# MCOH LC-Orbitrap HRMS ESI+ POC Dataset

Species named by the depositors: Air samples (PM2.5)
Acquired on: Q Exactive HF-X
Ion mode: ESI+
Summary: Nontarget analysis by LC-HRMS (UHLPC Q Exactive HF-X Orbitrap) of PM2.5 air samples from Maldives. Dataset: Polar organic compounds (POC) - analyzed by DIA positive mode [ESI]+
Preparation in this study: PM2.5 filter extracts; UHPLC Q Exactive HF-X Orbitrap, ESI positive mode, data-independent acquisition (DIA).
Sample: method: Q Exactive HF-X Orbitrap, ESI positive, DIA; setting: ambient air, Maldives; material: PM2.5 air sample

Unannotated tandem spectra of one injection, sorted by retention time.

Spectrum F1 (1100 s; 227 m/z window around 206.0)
strong (>30%): 100.1155
medium (5-30%): 53.0390 55.0546 57.0702 59.0494 62.9819 65.0388 78.9992 79.0591 81.0773 83.0931 91.0595 95.0535 98.9876 101.1178 107.0505 149.0235
weak (<5%): 51.0233 53.0026 55.0182 59.0607 67.0544 69.0700 77.0410 93.0741 95.0899 100.0791 105.0349 105.0461 105.0712 107.0869 109.1013 111.0206 111.0441 149.0599 181.0860

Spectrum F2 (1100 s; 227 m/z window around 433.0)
strong (>30%): 55.0546 83.0931 98.9876 100.1155
medium (5-30%): 57.0702 62.9820 67.0544 69.0700 71.0856 79.0591 81.0773 82.0726 83.0567 85.1080 89.0658 91.0596 93.0742 95.0899 97.1046 100.0792 105.0712 107.0504 109.1013 111.0441 149.0235 149.0598 167.0705 182.1541 210.1490 213.1779 227.1755 343.3069
weak (<5%): 56.0579 101.1178 123.1170 385.3309

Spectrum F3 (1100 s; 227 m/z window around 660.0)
strong (>30%): 100.1156 182.1541 210.1490
medium (5-30%): 55.0546 57.0702 62.9820 67.0544 69.0700 71.0856 79.0591 81.0773 83.0931 93.0742 95.0899 97.1046 100.0792 101.1179 107.0504 109.1013 111.0442 128.0707 128.9536 139.0867 140.0707 183.1576 209.1650 226.1915 553.4595 563.5040 589.5192
weak (<5%): 107.0868 121.1013 167.0704 327.0782 564.5074 590.5229

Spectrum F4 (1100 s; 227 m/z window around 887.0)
strong (>30%): 71.0857 81.0774 83.0932 95.0900 97.1047 109.1014 128.9537 164.9209 167.9800 184.0737 249.1577
medium (5-30%): 73.0469 79.0591 80.9553 85.1081 86.1034 89.0659 91.0627 93.0743 105.0712 107.0869 111.1170 119.0858 120.9875 121.1014 123.1170 124.9377 133.1013 135.1170 142.9670 149.1328 164.9303 167.0557 185.9905 227.2009 774.5031

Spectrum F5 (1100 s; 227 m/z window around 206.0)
strong (>30%): 100.1156
medium (5-30%): 53.0390 55.0546 57.0702 59.0495 62.9820 65.0388 67.0544 78.9992 79.0591 81.0773 83.0931 91.0595 95.0536 98.9876 101.1179 107.0505 111.0206 149.0235 149.0599
weak (<5%): 50.0155 51.0234 53.0026 55.0182 59.0607 69.0700 77.0410 83.0567 93.0742 95.0900 100.0792 105.0461 105.0712 109.1013 111.0442 181.0860

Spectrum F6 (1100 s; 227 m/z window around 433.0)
strong (>30%): 55.0546 83.0931 98.9876 100.1156
medium (5-30%): 57.0702 62.9820 67.0544 69.0700 71.0857 79.0591 81.0773 82.0727 83.0567 85.1080 89.0659 91.0595 93.0743 95.0899 97.1046 100.0792 105.0712 107.0505 109.1013 111.0442 123.1169 149.0236 149.0599 167.0705 182.1542 210.1490 213.1779 227.1755 343.3069 385.3311
weak (<5%): 56.0579 101.1178

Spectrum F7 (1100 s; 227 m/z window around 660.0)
strong (>30%): 100.1156 182.1542 210.1491
medium (5-30%): 55.0546 57.0702 62.9820 67.0544 69.0700 71.0856 79.0591 81.0773 83.0931 93.0742 95.0899 97.1046 100.0792 101.1178 107.0505 109.1013 111.0442 128.0707 128.9536 139.0867 140.0708 167.0704 183.1575 209.1651 226.1915 327.0781 553.4594 563.5042 589.5190 590.5231
weak (<5%): 121.1013 211.1527 564.5068

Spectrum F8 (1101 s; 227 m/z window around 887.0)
strong (>30%): 71.0857 81.0774 83.0932 95.0900 109.1014 128.9537 164.9210 167.9800 184.0737 249.1577
medium (5-30%): 73.0469 80.9554 85.1081 86.1034 89.0659 91.0627 93.0743 97.1047 105.0712 107.0870 111.1170 119.0858 120.9875 121.1014 123.1170 124.9378 133.1013 135.1171 142.9670 164.9304 167.0558 185.9906 227.2010 237.0797 774.5033 775.5048

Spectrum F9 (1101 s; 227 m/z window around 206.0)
strong (>30%): 100.1155
medium (5-30%): 53.0390 55.0546 57.0702 59.0494 62.9819 65.0388 67.0544 78.9992 79.0591 81.0773 83.0931 91.0595 95.0535 98.9876 101.1178 107.0504 111.0206 149.0235 181.0860
weak (<5%): 50.0155 51.0233 53.0026 55.0182 59.0607 69.0700 77.0410 83.0567 87.0500 93.0742 95.0899 100.0791 105.0460 109.1013 111.0441 149.0599

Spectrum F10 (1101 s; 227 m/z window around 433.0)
strong (>30%): 55.0546 83.0931 98.9876 100.1155
medium (5-30%): 57.0702 62.9820 67.0544 69.0700 71.0856 79.0591 81.0773 82.0726 83.0567 85.1080 89.0658 91.0594 93.0742 95.0899 97.1046 100.0791 105.0712 107.0504 109.1013 111.0441 121.1013 123.1169 149.0235 149.0598 167.0702 182.1541 210.1490 227.1754 343.3068 385.3311 421.3288 423.2466

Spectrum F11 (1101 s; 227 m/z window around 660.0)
strong (>30%): 100.1155 182.1540 210.1489
medium (5-30%): 55.0546 57.0702 62.9819 67.0544 69.0700 71.0856 79.0591 81.0773 83.0931 93.0742 95.0899 97.1046 100.0792 101.1178 107.0504 107.0868 109.1012 111.0441 128.0706 128.9535 139.0866 140.0707 183.1575 209.1649 226.1913 327.0778 553.4594 563.5036 589.5189 590.5226
weak (<5%): 121.1013 167.0704 211.1525

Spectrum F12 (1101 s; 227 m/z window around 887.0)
strong (>30%): 71.0857 81.0774 83.0932 95.0900 97.1047 109.1014 128.9537 164.9210 167.9800 184.0737 249.1577 774.5030
medium (5-30%): 73.0469 80.9553 85.1081 86.1034 89.0659 91.0627 93.0743 107.0869 111.1170 119.0857 120.9874 121.1014 123.1170 124.9377 133.1013 135.1170 137.1327 142.9670 164.9303 167.0557 185.9906 227.1756 227.2008 775.5052
